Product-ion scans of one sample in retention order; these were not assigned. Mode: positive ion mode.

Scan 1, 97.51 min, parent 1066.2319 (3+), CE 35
++ (10–30 %) at m/z 696.7234, 697.8646, 700.5472, 758.0430, 758.6564, 768.8032, 818.1089, 876.9739, 880.5575, 927.6484, 952.6409, 996.6528, 1005.6899, 1008.9620, 1018.5646, 1036.9308, 1068.0134.
+++ (30–70 %) at m/z 685.7584, 776.4521, 785.7060, 871.9252, 903.0359, 941.5582, 1020.5918, 1025.3152, 1049.1641.
++++ (> 70 %) at m/z 1011.3412, 1048.5330.

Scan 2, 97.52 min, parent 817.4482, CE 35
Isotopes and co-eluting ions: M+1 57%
++ (10–30 %) at m/z 321.1773, 347.2896, 519.4855, 527.5806, 535.0389, 551.3425, 595.5718, 655.7939, 659.3091, 665.5531, 693.3204, 704.8585, 745.0922, 757.8423, 758.7495, 760.4120, 788.6907.
+++ (30–70 %) at m/z 491.4542, 492.4120, 493.4904, 539.3672, 565.5611, 645.6296, 771.8308.
++++ (> 70 %) at m/z 507.3362, 567.3983, 798.7187, 799.5766.

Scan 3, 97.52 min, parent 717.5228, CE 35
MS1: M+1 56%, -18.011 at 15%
+ (≤ 10 %) at m/z 221.0252, 342.2468, 351.2012, 421.2615, 453.4316, 503.1653, 513.3715, 532.7147, 543.3889, 558.6380, 561.4620, 565.3636, 594.7938, 603.5568, 671.5200, 699.9888, 701.1022, 709.1227.
++ (10–30 %) at m/z 407.4154, 491.2567, 537.7843, 545.5020, 583.1745, 590.9288, 591.6285, 605.5534, 617.5052.
++++ (> 70 %) at m/z 699.2390.

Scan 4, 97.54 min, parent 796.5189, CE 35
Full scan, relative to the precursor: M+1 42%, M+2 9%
+ (≤ 10 %) at m/z 647.3474.
++ (10–30 %) at m/z 341.3808, 359.0269, 444.1834, 449.2172, 467.5374, 468.4094, 491.7748, 503.0700, 519.3924, 569.4861, 596.5429, 620.2489, 622.5154, 623.4835, 632.6362, 676.2885, 716.5966, 717.6471, 737.9195, 741.5291, 749.8336, 776.9000.
+++ (30–70 %) at m/z 735.3192, 750.9440, 777.9030, 778.7484.
++++ (> 70 %) at m/z 734.2333.

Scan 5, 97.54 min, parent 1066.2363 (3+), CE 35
++ (10–30 %) at m/z 451.5788, 547.5902, 560.5697, 639.4771, 659.5657, 696.6611, 810.5623, 815.6365, 891.0222, 901.7509, 935.5149, 978.8567, 994.0398, 1005.8000, 1019.0334.
+++ (30–70 %) at m/z 330.1923, 565.2108, 667.5402, 755.8330, 771.5897, 775.6678, 907.5159, 924.5922, 963.7902, 992.0930.
++++ (> 70 %) at m/z 1021.6610, 1048.0215, 1048.9231.

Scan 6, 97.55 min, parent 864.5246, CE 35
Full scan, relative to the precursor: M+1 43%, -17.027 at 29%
+ (≤ 10 %) at m/z 517.1146, 523.1665, 555.7366, 639.6332, 675.7571, 699.3091, 706.0806, 715.7234, 817.8764, 837.0192.
++ (10–30 %) at m/z 329.2841, 373.1700, 477.1880, 577.3365, 596.6322, 607.3342, 643.1438, 683.2510, 779.6253, 803.6155, 805.5372, 820.4211, 829.6678.
+++ (30–70 %) at m/z 729.4629, 743.4736, 845.6846, 846.6890.
++++ (> 70 %) at m/z 847.4381.

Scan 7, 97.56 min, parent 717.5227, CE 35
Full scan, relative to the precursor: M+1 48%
++ (10–30 %) at m/z 275.1112, 335.2521, 349.3455, 405.2297, 415.3699, 421.3470, 449.2493, 455.4326, 470.3935, 477.3573, 491.4777, 499.3518, 503.4610, 519.6604, 551.5225, 557.8195, 573.6913, 583.1773, 617.5261, 629.6591, 672.6215, 673.5677, 684.6266, 698.0017, 700.6210.
+++ (30–70 %) at m/z 545.4401, 698.9498.
++++ (> 70 %) at m/z 699.6685.

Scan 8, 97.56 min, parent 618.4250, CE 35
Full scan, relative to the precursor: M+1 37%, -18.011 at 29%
+ (≤ 10 %) at m/z 207.1566, 209.1859, 223.1911, 235.1545, 311.3212, 335.2457, 361.9774, 363.4326, 377.2882, 391.3655, 395.3782, 409.3779, 415.2683, 431.4440, 435.3116, 545.6200, 558.8174, 559.5641, 561.5123, 583.3683.
++ (10–30 %) at m/z 221.1433, 233.1392, 393.3388, 525.4203, 581.4734, 582.3965.
+++ (30–70 %) at m/z 600.5790.
++++ (> 70 %) at m/z 599.5281.

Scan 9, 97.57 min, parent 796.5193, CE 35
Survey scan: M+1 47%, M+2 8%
+ (≤ 10 %) at m/z 519.5573, 612.6118, 614.4792, 624.1371, 677.6462, 695.3904, 723.6613, 727.6151, 735.4264, 737.6888, 738.8712, 760.0751.
++ (10–30 %) at m/z 341.3916, 342.3667, 467.3111, 468.4764, 518.8854, 533.6332, 632.6439, 651.5305, 725.0464, 750.5710, 755.7602, 764.3197, 777.6107, 778.7072, 779.5148.
++++ (> 70 %) at m/z 734.3717.

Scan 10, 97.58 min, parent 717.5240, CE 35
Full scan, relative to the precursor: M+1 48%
+ (≤ 10 %) at m/z 291.2603, 439.3950, 543.6849, 631.5112, 671.2362.
++ (10–30 %) at m/z 349.3269, 406.8061, 465.1533, 467.4241, 497.6633, 529.4863, 544.7260, 545.5445, 546.3204, 557.6967, 577.9155, 583.0862, 591.2052, 597.7697, 643.4510, 657.6772, 659.5645, 674.3425, 698.6714, 700.5742.
+++ (30–70 %) at m/z 491.5087, 601.5363.
++++ (> 70 %) at m/z 699.5750.

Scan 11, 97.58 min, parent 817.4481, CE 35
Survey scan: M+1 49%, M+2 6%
++ (10–30 %) at m/z 321.0930, 491.3887, 521.3352, 523.5330, 524.4500, 565.6400, 566.4922, 654.3578, 655.5443, 685.5003, 706.7888, 745.5136, 747.5832, 754.5449, 757.7599, 770.5951, 771.6890, 772.5392, 785.3920, 800.4798.
+++ (30–70 %) at m/z 347.2521, 507.2812, 539.3369, 567.3782, 798.4955.
++++ (> 70 %) at m/z 492.3639, 493.2491, 799.5643.

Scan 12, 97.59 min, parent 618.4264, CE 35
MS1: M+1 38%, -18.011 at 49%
+ (≤ 10 %) at m/z 180.7793, 187.1820, 201.1126, 209.1627, 225.2737, 233.0496, 235.1277, 236.8986, 239.2764, 249.2153, 253.1821, 261.0954, 391.3203, 526.3353, 557.6012, 559.4615, 575.3984.
++ (10–30 %) at m/z 221.1458, 363.3674, 392.4279, 393.2339, 394.2133, 525.3773, 561.6104, 581.7105, 582.6105.
+++ (30–70 %) at m/z 600.5274.
++++ (> 70 %) at m/z 599.5466.

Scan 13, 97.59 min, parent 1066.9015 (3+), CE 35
++ (10–30 %) at m/z 630.3461, 738.3306, 742.1058, 904.3450, 965.5465, 995.5439, 999.6857, 1006.5613.
+++ (30–70 %) at m/z 323.5708, 491.4446, 550.7560, 679.6511, 684.1245, 754.6333, 760.3378, 783.6282, 794.7770, 833.7607, 836.7572, 911.7136, 923.0765, 939.0323, 1020.8579, 1039.5686, 1049.1752.
++++ (> 70 %) at m/z 902.8214, 1022.2773, 1356.1635.

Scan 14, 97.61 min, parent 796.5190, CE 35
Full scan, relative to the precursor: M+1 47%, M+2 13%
+ (≤ 10 %) at m/z 445.4556, 468.4323, 494.4204, 513.6752, 542.4199, 544.6393, 652.7914, 673.4972, 724.8243, 752.4630, 755.7626, 760.7153.
++ (10–30 %) at m/z 495.5026, 519.5103, 534.7104, 543.5385, 569.1716, 610.2634, 631.5835, 632.3755, 716.3754, 733.6010, 735.5812, 739.7975, 751.4843, 778.9312.
+++ (30–70 %) at m/z 777.6549.
++++ (> 70 %) at m/z 734.4858.

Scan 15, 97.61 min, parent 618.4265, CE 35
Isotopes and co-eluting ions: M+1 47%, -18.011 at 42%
+ (≤ 10 %) at m/z 197.2410, 209.0755, 211.1896, 263.3026, 279.2104, 283.3297, 285.1548, 301.2756, 362.8931, 377.3879, 391.3580, 397.4377, 525.4908, 543.6791, 561.4499, 563.6577, 574.9902, 601.4563.
++ (10–30 %) at m/z 221.1683, 287.1320, 392.2228, 393.2827, 394.2343, 559.5196, 581.3328, 582.4498.
++++ (> 70 %) at m/z 599.4088, 600.4569.

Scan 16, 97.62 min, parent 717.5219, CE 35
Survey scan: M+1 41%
++ (10–30 %) at m/z 421.4233, 453.1898, 463.3303, 581.4747, 605.4448, 622.6299, 637.5947.
+++ (30–70 %) at m/z 333.3169, 405.4028, 423.3977, 437.4690, 491.3024, 501.9841, 505.4210, 529.6110, 545.3279, 557.2949, 583.9362, 587.7913, 589.2701, 617.3304, 645.6697, 654.7175, 700.6016.
++++ (> 70 %) at m/z 591.5444, 657.6915, 699.2424, 699.8495.

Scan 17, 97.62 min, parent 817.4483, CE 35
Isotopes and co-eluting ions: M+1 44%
++ (10–30 %) at m/z 347.3481, 481.5524, 495.3580, 519.2950, 527.4184, 537.3842, 565.4168, 591.5084, 604.2662, 634.8463, 689.6483, 693.5982, 729.4815, 733.5480, 759.3457, 770.2256, 773.4306, 774.6080, 781.1268.
+++ (30–70 %) at m/z 491.4457, 492.3831, 493.4196, 507.2381, 539.2456, 745.5939, 798.6133.
++++ (> 70 %) at m/z 567.2850, 799.6147.

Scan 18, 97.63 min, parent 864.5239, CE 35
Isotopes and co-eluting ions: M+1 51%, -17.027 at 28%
+ (≤ 10 %) at m/z 399.1833, 401.4658, 477.0901, 489.5561, 495.3441, 527.5012, 540.3091, 551.7487, 554.7298, 566.8666, 611.3959, 639.4435, 675.4846, 703.4246, 709.4251, 715.4393, 729.6055, 736.0231, 749.7582, 802.8583, 803.9483, 807.5031, 817.4594.
++ (10–30 %) at m/z 329.3088, 819.6940, 845.6450.
+++ (30–70 %) at m/z 743.3732.
++++ (> 70 %) at m/z 847.2394.

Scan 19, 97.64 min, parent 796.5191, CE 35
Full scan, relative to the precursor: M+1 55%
+ (≤ 10 %) at m/z 303.2426, 332.1499, 402.2620, 449.3420, 469.3161, 502.6120, 516.6773, 634.4116, 640.3607, 656.3964, 735.4500, 750.8655, 760.7648, 779.6322.
++ (10–30 %) at m/z 341.2919, 342.3465, 419.4814, 545.6329, 594.3270, 623.5240, 631.5806, 666.3089, 680.5625, 726.5330, 778.6516.
+++ (30–70 %) at m/z 519.4647, 777.6662.
++++ (> 70 %) at m/z 734.3614.

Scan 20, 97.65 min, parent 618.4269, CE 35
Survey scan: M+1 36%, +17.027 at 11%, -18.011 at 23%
+ (≤ 10 %) at m/z 191.0647, 253.0012, 301.2721, 325.1080, 344.3708, 355.4303, 397.4080, 561.5590, 571.6428.
++ (10–30 %) at m/z 195.0826, 207.1088, 209.0672, 221.2101, 223.1514, 225.2616, 237.1355, 287.2095, 362.3491, 375.4604, 394.3096, 525.5938, 557.6808, 581.4123, 582.6572, 598.9470.
+++ (30–70 %) at m/z 393.3407, 600.4941.
++++ (> 70 %) at m/z 599.5793.

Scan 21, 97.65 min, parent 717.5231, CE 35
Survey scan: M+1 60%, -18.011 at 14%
+ (≤ 10 %) at m/z 269.0064, 295.1913, 559.5462, 563.2662, 583.6255, 617.4976, 643.8782.
++ (10–30 %) at m/z 289.0481, 405.0956, 407.3712, 489.4724, 495.4369, 498.4545, 519.5211, 543.5953, 545.6346, 547.4251, 579.9302, 587.5588, 589.5669, 607.6258, 659.9286, 661.5919.
+++ (30–70 %) at m/z 491.4801, 605.5395, 672.9399, 698.7606.
++++ (> 70 %) at m/z 699.6279.

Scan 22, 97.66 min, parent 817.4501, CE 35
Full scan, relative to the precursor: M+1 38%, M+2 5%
++ (10–30 %) at m/z 321.3195, 327.1156, 389.3380, 479.5065, 527.8206, 535.3868, 537.5311, 565.4482, 652.5871, 654.5425, 676.6556, 678.3303, 693.8240, 700.4673, 704.6422, 730.6451, 755.7803, 771.5944.
+++ (30–70 %) at m/z 491.4206, 492.4001, 493.3911, 507.1848, 539.4629, 566.5795, 567.3788, 745.5923.
++++ (> 70 %) at m/z 798.8375, 799.5635.

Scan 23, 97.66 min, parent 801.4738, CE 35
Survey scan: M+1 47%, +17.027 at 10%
+ (≤ 10 %) at m/z 333.2853, 492.4455, 493.5312, 636.6428, 637.6566, 639.4975, 703.5619, 729.6301, 743.5105, 782.4542, 783.4842.
+++ (30–70 %) at m/z 551.4733.
++++ (> 70 %) at m/z 491.3613.

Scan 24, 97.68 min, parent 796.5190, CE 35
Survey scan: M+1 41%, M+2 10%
+ (≤ 10 %) at m/z 301.0685, 451.4950, 487.1377, 521.4957, 597.3885, 611.5339, 635.3489, 649.9702, 652.3152, 662.5579, 736.5202, 749.7465, 750.6365, 752.3364, 767.5467, 768.5159.
++ (10–30 %) at m/z 342.3308, 437.4080, 468.7201, 632.4966, 716.5491, 733.3774, 735.5230, 777.0480, 777.8115, 778.6282.
+++ (30–70 %) at m/z 519.4600.
++++ (> 70 %) at m/z 734.4391.

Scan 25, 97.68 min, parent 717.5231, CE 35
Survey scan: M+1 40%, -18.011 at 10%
++ (10–30 %) at m/z 221.0886, 277.2614, 405.4569, 417.1974, 449.4911, 491.4550, 498.1169, 501.6077, 505.5322, 535.5237, 545.5463, 557.5363, 559.4009, 561.3384, 565.8137, 583.5714, 587.5932, 591.4330, 671.6270, 673.3428, 700.5067, 701.2234.
+++ (30–70 %) at m/z 511.4519, 515.4535, 529.6082, 605.4777.
++++ (> 70 %) at m/z 698.8017, 699.5402.

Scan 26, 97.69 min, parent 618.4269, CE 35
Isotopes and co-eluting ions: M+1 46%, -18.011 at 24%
+ (≤ 10 %) at m/z 183.2008, 209.1948, 223.2815, 224.9829, 233.1596, 283.2631, 301.3031, 327.3994, 363.4103, 375.2925, 391.2314, 543.5098, 555.4805, 557.4518, 558.6964, 559.5626, 560.4865, 561.5678, 571.6642, 573.4151, 574.4808.
++ (10–30 %) at m/z 393.4825, 394.3207, 525.4702, 581.5129, 582.4467.
+++ (30–70 %) at m/z 600.5245.
++++ (> 70 %) at m/z 599.4729.

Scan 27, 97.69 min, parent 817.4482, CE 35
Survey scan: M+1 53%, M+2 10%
++ (10–30 %) at m/z 347.3559, 492.4120, 505.5113, 508.2696, 519.5996, 527.2842, 553.4513, 565.6660, 566.4818, 645.3384, 655.8076, 689.6185, 693.4792, 717.4676, 731.6786, 734.4393, 745.5792, 747.5846, 768.1956, 770.6118, 773.2153.
+++ (30–70 %) at m/z 491.3376, 539.4254, 567.4549, 759.1984.
++++ (> 70 %) at m/z 507.2562, 798.6589, 799.6235.

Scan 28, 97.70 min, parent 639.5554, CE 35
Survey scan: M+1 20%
+ (≤ 10 %) at m/z 205.2426, 219.1178, 283.3091, 291.2922, 311.2872, 319.3667, 386.2200, 404.8872, 429.7607, 567.5435, 589.2999, 592.8015, 596.7474, 622.8083.
++ (10–30 %) at m/z 369.2271, 371.2142, 406.3533, 563.3112, 579.4722, 581.5322, 597.5323, 607.4060, 611.6961.
+++ (30–70 %) at m/z 387.2659, 406.9711, 620.9691.
++++ (> 70 %) at m/z 389.3367, 621.6693.

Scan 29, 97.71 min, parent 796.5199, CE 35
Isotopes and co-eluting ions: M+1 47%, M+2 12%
+ (≤ 10 %) at m/z 322.2089, 429.1415, 467.6676, 469.3859, 485.1862, 487.9532, 491.4704, 531.5746, 557.3753, 598.3474, 607.3544, 631.7744, 668.6276, 738.8636, 752.6716, 753.4954, 779.5268.
++ (10–30 %) at m/z 341.2749, 342.2506, 468.4727, 716.5393, 735.2590, 750.3572, 751.8979.
+++ (30–70 %) at m/z 519.2980, 777.4184, 778.6462.
++++ (> 70 %) at m/z 734.1754.

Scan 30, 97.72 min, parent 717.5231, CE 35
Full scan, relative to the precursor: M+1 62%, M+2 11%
+ (≤ 10 %) at m/z 288.2289, 357.6686, 407.1736, 433.3224, 591.2675, 601.5570.
++ (10–30 %) at m/z 333.3101, 335.3260, 351.3118, 389.4368, 390.4792, 391.4070, 409.3810, 435.2576, 510.7786, 545.6469, 559.5027, 573.5449, 583.4801, 603.3087, 607.3771, 612.5693, 617.7075, 655.2952, 657.0348, 700.2717, 701.0745.
++++ (> 70 %) at m/z 699.4966.

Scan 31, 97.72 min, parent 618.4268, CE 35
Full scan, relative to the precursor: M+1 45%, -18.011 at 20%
+ (≤ 10 %) at m/z 231.2044, 263.1215, 265.2568, 287.2164, 288.9972, 301.2098, 319.1982, 365.0826, 377.3214, 392.3165, 394.4669, 413.2437, 425.3570, 555.5088, 557.5781, 561.7556, 571.4394, 585.5437.
++ (10–30 %) at m/z 209.0851, 221.1696, 363.2678, 393.3940, 525.5262, 559.4974, 581.5062, 582.5892.
+++ (30–70 %) at m/z 600.4943.
++++ (> 70 %) at m/z 599.4709.

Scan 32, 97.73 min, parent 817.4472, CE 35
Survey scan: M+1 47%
++ (10–30 %) at m/z 301.0752, 347.1832, 373.2727, 388.7682, 493.7119, 523.4017, 537.4731, 539.5779, 565.5148, 566.7222, 577.6431, 591.6262, 593.1833, 609.4205, 665.6152, 680.6974, 742.6248, 754.7043, 759.4936, 771.0944, 771.8742, 785.5177.
+++ (30–70 %) at m/z 491.3680, 492.4965, 773.5823, 798.6245.
++++ (> 70 %) at m/z 507.2675, 799.6036.

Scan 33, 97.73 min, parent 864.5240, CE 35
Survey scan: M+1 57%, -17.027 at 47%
+ (≤ 10 %) at m/z 339.2477, 356.9786, 477.3278, 501.6829, 503.2089, 521.1570, 525.4921, 551.4393, 597.5062, 639.5720, 699.4391, 718.6730, 728.7565, 793.5593, 817.7371, 818.7316, 819.5723, 828.0254, 829.0723, 845.3834.
++ (10–30 %) at m/z 373.3499, 679.3888, 683.2961, 729.6082, 803.1210, 846.5795.
+++ (30–70 %) at m/z 743.2341.
++++ (> 70 %) at m/z 847.3677.

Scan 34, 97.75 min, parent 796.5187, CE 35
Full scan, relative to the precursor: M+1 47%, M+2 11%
+ (≤ 10 %) at m/z 447.4595, 450.1793, 469.3427, 486.5888, 503.4949, 579.2427, 651.4236, 760.5024, 779.5303.
++ (10–30 %) at m/z 301.0999, 341.3694, 467.3115, 468.3930, 487.6738, 614.2247, 632.6070, 633.4546, 684.2650, 699.3536, 752.5854, 755.8018.
+++ (30–70 %) at m/z 519.3890, 716.6514, 733.5727, 735.5472, 777.6592, 778.6119.
++++ (> 70 %) at m/z 734.4959.

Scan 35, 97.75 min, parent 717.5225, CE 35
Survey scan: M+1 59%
+ (≤ 10 %) at m/z 251.1881, 337.2839, 369.2375, 401.1286, 404.8167, 453.5255, 521.3400, 573.5734, 575.5183, 589.9114, 602.8028, 603.5926, 607.7542, 623.0087, 630.8586, 675.7348.
++ (10–30 %) at m/z 325.0756, 391.3015, 407.2093, 467.5444, 505.2823, 523.4470, 543.5753, 627.7880, 658.6373, 680.7528, 699.8582.
++++ (> 70 %) at m/z 699.0659.

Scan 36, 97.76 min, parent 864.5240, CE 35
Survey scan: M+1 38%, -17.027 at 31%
+ (≤ 10 %) at m/z 309.2523, 327.0320, 329.3503, 371.4353, 573.1077, 583.5265, 639.1720, 665.4195, 679.6509, 683.0961, 687.7712, 689.8255, 721.4987, 742.7513, 773.5355, 786.7722, 800.6176, 814.3522, 828.4054, 831.1580.
++ (10–30 %) at m/z 477.0738, 693.0419, 700.9679, 729.5185, 743.4265.
+++ (30–70 %) at m/z 845.5103, 846.7156.
++++ (> 70 %) at m/z 847.3283.

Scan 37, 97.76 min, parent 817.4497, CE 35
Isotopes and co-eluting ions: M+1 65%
++ (10–30 %) at m/z 271.3068, 451.4946, 491.5073, 493.2979, 494.8793, 503.1526, 504.7371, 527.3867, 533.4300, 535.6089, 536.9042, 537.7832, 539.3671, 563.4843, 655.8123, 666.7361, 693.4662, 729.5666, 747.1207, 757.6072, 759.8701, 773.4691.
+++ (30–70 %) at m/z 492.5089, 565.4470, 567.2723.
++++ (> 70 %) at m/z 507.2706, 798.7096, 799.7240.

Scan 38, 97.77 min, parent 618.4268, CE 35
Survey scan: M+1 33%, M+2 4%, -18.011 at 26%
+ (≤ 10 %) at m/z 209.1183, 259.1622, 263.1823, 273.2787, 297.1462, 301.2935, 311.3641, 335.3360, 351.2917, 375.3002, 377.3400, 391.2255, 394.2543, 409.3871, 557.4899, 561.4892, 572.0695, 573.1478.
++ (10–30 %) at m/z 221.1032, 363.3918, 392.4083, 393.2834, 427.2988, 525.4628, 581.4647, 582.3216.
+++ (30–70 %) at m/z 600.4414.
++++ (> 70 %) at m/z 599.4576.

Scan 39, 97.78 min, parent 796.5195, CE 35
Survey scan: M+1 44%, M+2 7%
+ (≤ 10 %) at m/z 301.1712, 366.7768, 434.3928, 467.4215, 474.2253, 517.5828, 547.6647, 591.4022, 594.9215, 612.2766, 613.5048, 614.6268, 632.5214, 662.8049, 717.5353, 722.6847, 768.6262.
++ (10–30 %) at m/z 341.3563, 342.3630, 468.4715, 716.4940, 733.8083, 735.2711, 778.5701, 779.5646.
+++ (30–70 %) at m/z 519.4524, 777.4518.
++++ (> 70 %) at m/z 734.4766.

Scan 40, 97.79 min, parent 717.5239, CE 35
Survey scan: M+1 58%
++ (10–30 %) at m/z 333.2844, 405.4195, 406.8913, 457.6736, 487.4711, 505.5352, 527.0459, 535.5169, 559.5052, 561.5160, 573.5620, 593.9514, 617.4172, 641.4733, 643.8578, 657.5596, 659.9675, 661.3776, 673.6165, 675.9797, 685.2702, 698.6574, 700.5791.
+++ (30–70 %) at m/z 467.1459, 589.4425, 671.6855.
++++ (> 70 %) at m/z 545.5107, 699.6870.

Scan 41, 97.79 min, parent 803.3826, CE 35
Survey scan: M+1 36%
+ (≤ 10 %) at m/z 333.2311, 403.2496, 453.3574, 653.4208, 703.4362, 704.5801, 744.6119, 757.1272, 784.6592, 785.5441.
++ (10–30 %) at m/z 493.3723, 551.3926, 552.4697.
+++ (30–70 %) at m/z 491.4052, 492.3624, 671.3069.
++++ (> 70 %) at m/z 271.1419.

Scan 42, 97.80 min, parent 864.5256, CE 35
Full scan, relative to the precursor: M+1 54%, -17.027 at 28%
+ (≤ 10 %) at m/z 327.4043, 373.4367, 489.0830, 579.7835, 641.1254, 655.3287, 661.6089, 674.5004, 679.5161, 683.3111, 693.6658, 728.6788, 749.5701, 751.7801, 775.1270, 780.5704, 803.8102, 817.2259, 818.3671, 828.9155, 832.7473, 835.9940, 836.7496.
++ (10–30 %) at m/z 329.2854, 729.7222, 743.3945, 845.5845.
++++ (> 70 %) at m/z 847.2202.

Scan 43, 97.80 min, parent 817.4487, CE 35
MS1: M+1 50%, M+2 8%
++ (10–30 %) at m/z 494.5131, 519.3928, 522.8548, 527.3532, 545.3692, 565.3445, 566.3757, 597.3906, 641.5124, 676.7590, 689.6334, 706.5054, 714.8557, 719.2773, 756.7817.
+++ (30–70 %) at m/z 489.2962, 491.5629, 492.3295, 539.2908, 567.3455, 729.7032, 759.3848, 771.6578, 773.8900.
++++ (> 70 %) at m/z 493.4233, 507.3908, 798.7325, 799.6535.

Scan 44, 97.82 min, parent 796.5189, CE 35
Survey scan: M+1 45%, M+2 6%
+ (≤ 10 %) at m/z 315.3627, 339.3923, 437.4064, 469.6791, 506.9001, 614.5852, 638.1118, 641.1696, 661.7725, 733.7150, 749.8200, 750.6556, 779.3755, 782.0703.
++ (10–30 %) at m/z 301.1912, 468.4360, 508.4902, 613.6523, 632.4957, 716.5131, 723.5175, 735.5289, 737.5951, 751.7454, 777.5234.
+++ (30–70 %) at m/z 519.4808, 778.6564.
++++ (> 70 %) at m/z 734.4055.

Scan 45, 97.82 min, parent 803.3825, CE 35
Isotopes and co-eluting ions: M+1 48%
+ (≤ 10 %) at m/z 313.1595, 333.3306, 334.2796, 379.1625, 383.1927, 453.4792, 454.3042, 493.3895, 553.5065, 639.8397, 640.6133, 653.5132, 690.6487, 704.6084, 705.6831, 731.0150, 743.5002, 744.7482, 784.7081, 785.5442.
++ (10–30 %) at m/z 551.4047, 552.4593.
+++ (30–70 %) at m/z 491.3788, 671.3687.
++++ (> 70 %) at m/z 271.0914, 492.3525.

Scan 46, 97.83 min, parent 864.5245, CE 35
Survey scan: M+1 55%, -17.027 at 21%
+ (≤ 10 %) at m/z 541.2769, 552.1954, 595.4697, 610.4874, 766.4742, 804.5289.
++ (10–30 %) at m/z 477.3221, 522.9539, 583.5056, 609.3291, 639.2292, 647.8503, 665.3219, 683.3871, 728.7183, 730.6443, 744.6309, 765.7463, 780.8498, 782.2417, 803.6728, 805.3066, 829.3497, 845.4345, 848.7558.
+++ (30–70 %) at m/z 743.2925.
++++ (> 70 %) at m/z 846.8866, 847.5615.

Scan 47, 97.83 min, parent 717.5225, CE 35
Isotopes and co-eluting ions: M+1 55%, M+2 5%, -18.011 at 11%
++ (10–30 %) at m/z 326.3190, 405.4010, 453.3690, 465.8610, 491.4067, 505.4236, 519.4109, 531.3420, 535.2314, 544.5290, 545.6465, 547.7104, 555.4904, 576.6326, 583.4732, 589.6276, 593.8309, 616.5366, 628.3228, 629.6052, 630.4467, 673.7835, 681.4345, 685.0737, 701.7546.
+++ (30–70 %) at m/z 605.6637, 698.6656.
++++ (> 70 %) at m/z 699.5421.

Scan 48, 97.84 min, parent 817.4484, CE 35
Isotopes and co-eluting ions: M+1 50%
++ (10–30 %) at m/z 291.2115, 347.2141, 448.7700, 493.3445, 519.3243, 521.5045, 523.6445, 532.6718, 537.4018, 538.3115, 551.3545, 562.1927, 628.5616, 684.0743, 699.6235, 714.4474, 717.6922, 730.7362, 731.5693, 771.8007, 780.6614, 800.5351.
+++ (30–70 %) at m/z 492.4272, 539.5074, 567.4915, 798.6529, 799.5070.
++++ (> 70 %) at m/z 507.4402.

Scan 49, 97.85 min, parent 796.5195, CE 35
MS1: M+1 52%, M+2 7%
+ (≤ 10 %) at m/z 489.4963, 569.5173, 599.5593, 613.7790, 632.2387, 632.8836, 679.8135, 695.9340, 717.5369, 733.6944, 736.5154, 749.3866, 765.4897.
++ (10–30 %) at m/z 301.2912, 385.3981, 422.3263, 467.2548, 468.4147, 642.3392, 661.4672, 729.3473, 750.4545, 760.6414, 778.5917.
+++ (30–70 %) at m/z 341.3540, 777.6379.
++++ (> 70 %) at m/z 519.4464, 734.3607.

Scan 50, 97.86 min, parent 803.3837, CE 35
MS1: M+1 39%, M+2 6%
+ (≤ 10 %) at m/z 334.2049, 493.3652, 551.4429, 552.4486, 653.4796, 704.3506, 705.5762, 785.5222.
++ (10–30 %) at m/z 491.3420.
+++ (30–70 %) at m/z 492.3867, 671.3832.
++++ (> 70 %) at m/z 271.1012.

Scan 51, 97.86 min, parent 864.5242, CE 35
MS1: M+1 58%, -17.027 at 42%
+ (≤ 10 %) at m/z 311.3673, 419.4749, 465.3548, 481.5549, 499.4538, 551.4000, 583.5716, 591.8731, 611.6722, 626.6060, 655.0184, 665.2794, 692.5480, 698.8029, 715.4437, 728.6158, 749.8010, 806.6980, 827.7599, 829.0048, 832.5528.
++ (10–30 %) at m/z 520.4357, 729.5778, 743.3583, 803.5222, 845.5403.
+++ (30–70 %) at m/z 683.2204.
++++ (> 70 %) at m/z 847.2490.

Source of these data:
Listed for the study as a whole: Petroselinum crispum, blank sample
Mass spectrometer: LTQ-FT (Thermo Fisher Scientific)
Sample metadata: cultivar: Paramount; treatment: cultivation shelf grown; tissue: shoot; organism: Petroselinum crispum
Dataset: LC-MS analysis of parsley
Accession: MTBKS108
